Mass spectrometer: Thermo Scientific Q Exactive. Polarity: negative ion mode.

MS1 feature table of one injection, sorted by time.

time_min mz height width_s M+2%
1.04 142.925 5.3e4 5 -
1.04 204.942 3.6e4 4 -
1.05 161.936 1.0e5 6 -
1.05 143.023 2.8e4 2 -
1.06 100.926 2.7e4 2 -
1.06 219.007 2.4e4 4 -
1.07 182.922 5.5e4 6 -
1.08 168.013 6.0e4 5 -
1.08 123.989 3.8e4 4 -
1.09 124.984 7.2e4 6 -
1.10 85.004 3.1e4 3 -
1.10 167.016 3.0e4 4 -
1.10 118.994 2.5e4 3 -
1.13 894.205 1.5e5 3 -
1.14 750.126 1.1e5 2 -
1.14 464.303 1.1e5 2 -
1.14 157.872 6.4e4 6 -
1.14 237.975 6.3e4 5 -
1.15 761.150 1.3e5 3 -
1.16 413.272 1.5e5 7 -
1.16 537.113 1.5e5 5 -
1.16 227.022 1.4e5 7 -
1.17 673.133 1.4e5 3 -
1.17 745.191 1.3e5 4 -
1.17 293.179 1.2e5 3 -
1.17 817.211 1.2e5 5 -
1.17 455.191 1.2e5 3 -
1.17 479.337 1.1e5 4 -
1.17 444.322 9.3e4 5 -
1.18 162.960 1.5e5 10 -
1.18 585.062 1.4e5 3 -
1.18 455.318 1.3e5 7 -
1.18 239.940 1.1e5 5 -
1.18 100.737 1.1e5 3 -
1.18 441.303 9.9e4 5 -
1.19 372.275 1.6e5 2 -
1.19 449.097 1.5e5 3 -
1.19 209.031 1.4e5 5 -
1.19 509.064 1.3e5 4 -
1.19 152.968 1.1e5 4 -
1.19 352.213 1.0e5 8 -
1.20 300.080 1.5e5 3 -
1.20 659.027 9.8e4 3 -
1.20 451.057 9.5e4 5 -
1.20 91.050 8.2e4 4 -
1.21 583.028 1.6e5 5 -
1.21 445.199 1.4e5 3 -
1.21 599.060 1.0e5 3 -
1.21 405.285 9.7e4 3 -
1.21 466.302 9.6e4 3 -
1.21 75.145 7.8e4 3 -
1.22 455.049 1.5e5 6 -
1.22 373.276 1.4e5 3 -
1.22 492.978 1.3e5 4 -
1.22 105.961 1.2e5 6 -
1.22 378.053 1.0e5 4 -
1.22 180.034 9.8e4 10 -
1.22 86.000 8.5e4 5 -
1.23 456.048 1.4e5 3 -
1.23 301.077 1.3e5 3 -
1.23 359.010 1.2e5 6 -
1.23 381.338 1.1e5 3 -
1.23 283.049 9.7e4 7 -
1.24 295.264 9.7e4 3 -
1.24 125.036 7.6e4 23 -
1.24 379.001 1.5e5 3 -
1.24 360.990 1.4e5 4 -
1.24 157.871 9.6e4 12 -
1.24 303.145 9.3e4 15 -
1.24 177.092 9.3e4 9 -
1.24 353.270 8.9e4 3 -
1.24 236.096 7.6e4 5 -
1.25 305.031 1.2e5 3 -
1.25 347.171 1.0e5 14 -
1.25 94.030 1.0e5 29 -
1.25 285.134 8.8e4 4 -
1.25 136.017 8.5e4 6 -
1.25 146.025 7.6e4 25 -
1.25 303.233 7.2e4 3 -
1.26 304.035 1.5e5 2 -
1.26 327.291 1.4e5 6 -
1.26 100.946 7.5e4 5 -
1.27 331.176 1.4e5 11 -
1.27 275.150 1.2e5 9 -
1.27 211.134 1.0e5 8 -
1.27 341.270 1.0e5 6 -
1.27 253.145 1.0e5 4 -
1.27 236.105 8.5e4 2 -
1.27 118.030 8.5e4 15 -
1.27 231.124 8.5e4 9 -
1.27 185.155 8.3e4 8 -
1.27 247.119 8.1e4 8 -
1.27 391.197 7.5e4 5 -
1.28 257.139 1.3e5 7 -
1.28 287.223 1.2e5 2 -
1.28 315.181 1.1e5 4 -
1.28 127.077 1.1e5 10 -
1.28 315.145 1.0e5 6 -
1.28 229.144 9.8e4 3 -
1.28 97.030 9.6e4 46 -
1.28 243.160 8.1e4 4 -
1.28 257.103 7.9e4 5 -
1.28 121.072 7.7e4 11 -
1.28 169.051 7.4e4 13 -
1.28 285.171 6.4e4 3 -
1.28 405.213 6.1e4 4 -
1.28 213.113 5.6e4 8 -
1.29 201.113 1.4e5 12 -
1.29 135.971 1.4e5 14 -
1.29 219.087 1.3e5 14 -
1.29 256.996 1.2e5 12 -
1.29 275.114 1.1e5 11 -
1.29 335.171 1.1e5 12 -
1.29 191.092 1.1e5 12 -
1.29 349.187 1.0e5 5 -
1.29 116.973 9.1e4 19 -
1.29 189.077 8.8e4 15 -
1.29 143.035 8.5e4 16 -
1.29 138.860 8.2e4 6 -
1.29 283.029 8.2e4 10 -
1.29 120.987 7.7e4 20 -
1.29 117.929 7.5e4 5 -
1.29 125.061 7.5e4 12 -
1.29 215.129 7.2e4 5 -
1.29 352.945 7.0e4 33 -
1.29 163.040 6.1e4 18 -
1.29 179.919 5.9e4 6 -
1.30 173.082 1.5e5 22 -
1.30 187.061 1.2e5 20 -
1.30 147.066 1.0e5 12 -
1.30 164.035 9.8e4 15 -
1.30 90.028 9.4e4 27 -
1.30 238.994 7.9e4 16 -
1.30 224.803 7.6e4 8 -
1.30 338.999 7.4e4 13 -
1.30 159.869 7.2e4 8 -
1.30 162.020 6.9e4 17 -
1.30 99.020 6.0e4 22 -
1.30 152.035 5.8e4 29 -
1.30 235.119 5.4e4 11 -
1.30 410.987 5.3e4 34 -
1.30 301.129 4.7e4 3 -
1.30 160.061 4.7e4 9 -
1.31 157.872 1.5e5 8 -
1.31 139.020 1.2e5 34 -
1.31 93.035 1.1e5 50 -
1.31 146.046 7.9e4 14 -
1.31 123.009 6.8e4 14 -
1.31 142.051 6.3e4 18 -
1.31 78.919 4.6e4 10 -
1.31 215.838 3.7e4 3 -
1.32 148.906 1.5e5 8 -
1.32 138.988 1.4e5 40 -
1.32 381.009 1.3e5 12 -
1.32 105.955 1.0e5 6 -
1.32 398.982 9.9e4 16 -
1.32 157.994 8.1e4 26 -
1.32 151.051 7.1e4 31 -
1.32 121.073 6.2e4 12 -
1.32 368.977 6.0e4 34 -
1.32 218.999 5.2e4 12 -
1.32 140.072 5.1e4 15 -
1.32 84.022 4.8e4 15 -
1.32 170.082 4.7e4 12 -
1.32 178.815 4.6e4 4 -
1.32 144.030 4.3e4 6 -
1.32 137.991 4.2e4 12 -
1.32 166.984 3.6e4 15 -
1.33 235.974 1.4e5 11 -
1.33 130.051 1.3e5 17 -
1.33 184.919 1.1e5 6 -
1.33 318.974 1.0e5 13 -
1.33 130.059 9.5e4 28 -
1.33 158.082 9.3e4 16 -
1.33 153.017 8.9e4 30 -
1.33 232.975 7.6e4 10 -
1.33 158.913 7.4e4 2 -
1.33 480.985 5.9e4 16 -
1.33 159.887 5.1e4 6 -
1.33 186.113 4.6e4 15 -
1.33 174.077 3.7e4 8 -
1.33 200.101 3.5e4 25 -
1.34 116.935 1.5e5 13 -
1.34 122.025 1.4e5 27 -
1.34 116.035 1.3e5 20 -
1.34 159.103 1.2e5 20 -
1.34 166.014 7.6e4 28 -
1.34 111.009 7.1e4 15 -
1.34 119.077 6.1e4 5 -
1.34 237.971 5.9e4 13 -
1.34 186.077 5.5e4 12 -
1.34 203.056 5.3e4 12 -
1.34 156.998 5.2e4 16 -
1.34 154.051 4.8e4 10 -
1.34 125.043 4.6e4 13 -
1.34 89.051 4.0e4 25 -
1.34 243.087 3.8e4 3 -
1.34 102.020 3.7e4 11 -
1.34 400.977 3.7e4 13 -
1.35 72.993 1.2e5 22 -
1.35 149.024 1.1e5 48 -
1.35 173.118 1.0e5 22 -
1.35 168.030 4.7e4 46 -
1.35 463.012 4.2e4 15 -
1.35 154.990 3.9e4 3 -
1.35 75.029 3.4e4 21 -
1.35 112.023 3.2e4 3 -
1.36 144.074 5.9e4 18 -
1.36 92.034 5.9e4 20 -
1.36 202.029 5.4e4 11 -
1.36 203.033 4.8e4 9 -
1.36 77.015 3.6e4 22 -
1.37 144.067 8.2e4 17 -
1.37 96.009 4.6e4 13 -
1.37 88.998 4.6e4 16 -
1.37 164.072 3.9e4 15 -
1.38 112.999 9.3e4 21 -
1.38 110.025 9.3e4 18 -
1.38 125.024 4.7e4 10 -
1.38 76.012 4.2e4 26 -
1.39 88.004 1.1e5 30 -
1.39 113.036 3.5e4 22 -
1.39 216.096 3.3e4 3 -
1.39 144.024 3.0e4 6 -
1.39 100.926 2.7e4 4 -
1.40 183.005 6.4e4 22 -
1.40 186.085 3.3e4 26 -
1.40 221.067 3.0e4 24 -
1.41 167.038 1.2e5 8 -
1.41 83.049 6.5e4 15 -
1.42 131.035 9.7e4 22 -
1.42 387.026 9.5e4 35 -
1.42 469.029 3.4e4 21 -
1.42 225.113 3.1e4 8 -
1.42 104.044 3.1e4 11 -
1.42 169.062 2.7e4 8 -
1.43 118.993 6.4e4 18 -
1.43 189.008 4.8e4 20 -
1.43 303.039 3.7e4 3 -
1.43 74.024 3.3e4 17 -
1.43 126.031 3.0e4 5 -
1.44 143.023 5.3e4 16 -
1.44 115.015 3.4e4 21 -
1.44 427.019 3.0e4 19 -
1.45 121.039 5.0e4 27 -
1.45 241.217 2.2e4 6 -
1.46 119.077 6.1e4 6 -
1.47 86.025 6.1e4 16 -
1.47 180.030 2.5e4 4 -
1.47 391.021 2.4e4 5 -
1.48 122.035 3.2e4 32 -
1.48 268.924 2.7e4 24 -
1.48 156.005 2.4e4 9 -
1.48 71.050 2.3e4 23 -
1.49 123.989 5.5e4 32 -
1.50 137.905 2.2e4 8 -
1.50 149.046 2.0e4 2 -
1.51 88.999 5.8e4 28 -
1.51 83.050 3.8e4 4 -
1.51 197.118 2.8e4 23 -
1.51 168.066 2.8e4 13 -
1.51 128.045 2.4e4 7 -
1.51 492.990 2.4e4 9 -
1.52 334.896 4.3e4 26 -
1.52 262.955 3.4e4 25 -
1.52 400.868 2.8e4 20 -
1.52 136.991 2.4e4 20 -
1.52 314.082 2.0e4 7 -
1.53 434.948 3.1e4 28 -
1.53 180.067 2.6e4 19 -
1.54 167.037 6.8e4 2 -
1.54 189.017 1.9e4 10 -
1.55 248.973 1.1e5 14 -
1.55 170.090 1.8e4 5 -
1.56 134.025 2.4e4 8 -
1.57 86.997 4.6e4 33 -
1.57 562.987 1.9e4 4 -
1.58 167.037 6.1e4 4 -
1.58 119.077 5.3e4 17 -
1.58 97.041 2.3e4 28 -
1.59 88.015 9.2e4 29 -
1.59 91.030 2.8e4 11 -
1.59 241.217 2.1e4 4 -
1.60 156.914 9.3e4 15 -
1.60 150.989 3.2e4 18 -
1.60 180.030 1.8e4 4 -
1.61 135.047 3.1e4 11 -
1.62 162.916 1.1e5 11 -
1.62 82.954 5.6e4 14 -
1.62 196.025 5.2e4 8 -
1.62 128.933 4.8e4 10 -
1.62 168.020 4.6e4 21 -
1.62 141.000 3.4e4 8 -
1.62 392.938 2.5e4 12 -
1.62 196.910 2.3e4 5 -
1.62 331.176 2.1e4 4 -
1.63 227.041 1.4e5 22 -
1.63 159.915 1.2e5 11 -
1.63 126.936 7.4e4 11 -
1.63 239.033 5.8e4 7 -
1.63 120.988 5.2e4 6 -
1.63 118.994 5.1e4 10 -
1.63 182.922 3.8e4 6 -
1.63 83.050 3.7e4 19 -
1.63 121.073 3.4e4 10 -
1.63 179.919 2.6e4 22 -
1.63 269.139 2.4e4 4 -
1.63 199.009 2.3e4 2 -
1.63 243.087 2.1e4 4 -
1.63 74.988 2.0e4 9 -
1.64 169.017 6.3e4 22 -
1.64 166.908 4.1e4 18 -
1.64 153.003 3.0e4 10 -
1.64 237.971 2.6e4 4 -
1.64 492.990 2.1e4 4 -
1.64 285.207 1.9e4 2 -
1.64 166.994 1.9e4 7 -
1.65 211.098 2.4e4 4 -
1.65 134.036 2.3e4 8 -
1.65 120.046 1.8e4 4 -
1.66 144.975 3.7e4 26 -
1.66 400.978 2.4e4 5 -
1.66 95.980 1.6e4 7 -
1.69 129.006 6.6e4 28 -
1.70 96.020 3.3e4 20 -
1.70 188.939 3.2e4 28 -
1.70 123.045 3.2e4 28 -
1.70 164.984 2.9e4 26 -
1.70 257.103 2.2e4 10 -
1.70 313.910 1.5e4 8 -
1.71 204.971 1.5e5 35 -
1.71 166.994 2.1e4 4 -
1.71 163.046 1.9e4 7 -
1.72 161.936 2.1e4 14 -
1.72 220.944 2.1e4 10 -
1.73 286.916 2.3e4 3 -
1.73 112.052 2.1e4 7 -
1.73 167.038 2.1e4 5 -
1.73 278.986 1.6e4 4 -
1.74 85.974 6.3e4 26 -
1.74 86.025 5.6e4 22 -
1.74 93.021 2.3e4 13 -
1.74 180.030 1.6e4 5 -
1.75 130.944 8.7e4 19 -
1.75 253.145 2.0e4 8 -
1.75 314.078 1.8e4 5 -
1.76 85.004 2.4e4 7 -
1.77 100.934 4.7e4 18 -
1.77 116.921 2.5e4 14 -
1.77 288.008 1.8e4 4 -
1.79 117.929 2.3e4 24 -
1.81 109.030 3.3e4 17 -
1.81 198.954 2.7e4 22 -
1.82 106.041 1.4e5 16 -
1.82 86.025 5.3e4 13 -
1.82 123.034 1.8e4 5 -
1.83 120.988 3.4e4 9 -
1.85 110.976 1.1e5 22 -
1.85 118.005 3.9e4 226 -
1.85 185.061 3.2e4 12 -
1.86 144.045 7.0e4 18 -
1.86 289.948 2.8e4 22 -
1.86 495.281 2.1e4 4 -
1.86 152.043 1.9e4 9 -
1.87 339.200 7.8e4 10 -
1.87 213.964 3.3e4 7 -
1.87 287.071 2.9e4 11 -
1.87 115.007 2.5e4 13 -
1.87 108.022 2.5e4 24 -
1.87 235.121 2.4e4 13 -
1.88 307.078 1.0e5 11 -
1.88 289.087 8.2e4 10 -
1.88 346.260 8.1e4 9 -
1.88 206.942 7.9e4 32 -
1.88 108.046 6.4e4 60 -
1.88 196.011 5.8e4 10 -
1.88 437.239 4.8e4 8 -
1.88 403.234 4.3e4 9 -
1.88 384.151 4.2e4 5 -
1.88 252.073 4.0e4 6 -
1.88 522.322 3.4e4 12 -
1.88 339.327 3.2e4 5 -
1.88 121.066 3.1e4 9 -
1.88 331.959 3.1e4 16 -
1.88 417.213 2.9e4 10 -
1.88 364.162 2.8e4 5 -
1.88 197.014 2.7e4 12 -
1.88 361.224 2.6e4 6 -
1.89 368.156 1.3e5 7 -
1.89 303.233 1.2e5 6 -
1.89 181.135 9.0e4 15 -
1.89 321.156 8.1e4 9 -
1.89 95.050 6.8e4 12 -
1.89 352.213 5.9e4 10 -
1.89 403.264 5.7e4 10 -
1.89 105.046 5.0e4 31 -
1.89 213.015 4.7e4 22 -
1.89 524.271 4.0e4 5 -
1.89 233.028 3.7e4 13 -
1.89 199.007 3.4e4 7 -
